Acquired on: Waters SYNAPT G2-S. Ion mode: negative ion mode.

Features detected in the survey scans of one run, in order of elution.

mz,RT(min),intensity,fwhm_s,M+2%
241.092,0.92,2.6e3,6,-
804.740,0.92,2.5e3,5,-
872.727,0.92,2.1e3,5,-
788.767,0.92,2.0e3,5,-
704.805,0.92,1.7e3,5,-
620.844,0.92,1.7e3,5,-
772.793,0.92,1.3e3,5,-
222.049,0.92,1.2e3,8,-
570.829,0.92,1.1e3,5,-
312.019,0.92,1.1e3,7,-
1024.676,0.92,1.1e3,5,-
418.881,0.92,1.0e3,6,-
654.791,0.92,1.0e3,5,-
670.766,0.92,8.7e2,5,-
688.833,0.92,8.6e2,6,-
840.781,0.92,7.5e2,5,-
754.727,0.92,5.7e2,5,-
604.871,0.92,5.7e2,7,-
156.078,0.92,4.7e2,9,-
343.968,0.92,4.3e2,5,-
174.957,0.95,1.6e3,4,-
236.015,0.95,5.5e2,8,-
222.984,0.97,6.6e2,9,-
242.078,0.99,8.2e2,11,-
240.996,0.99,4.8e2,10,-
115.004,1.00,3.0e3,5,-
133.015,1.00,1.4e3,11,-
293.026,1.00,8.0e2,8,-
275.089,1.00,6.8e2,5,-
203.987,1.00,5.9e2,8,-
273.052,1.00,4.4e2,4,-
299.080,1.00,4.1e2,5,-
146.046,1.02,1.0e3,8,-
306.064,1.02,5.1e2,12,-
301.096,1.02,5.0e2,4,-
282.029,1.02,4.5e2,10,-
87.009,1.02,4.0e2,5,-
260.058,1.04,3.1e3,7,-
317.061,1.04,2.0e3,6,-
315.046,1.04,1.5e3,7,-
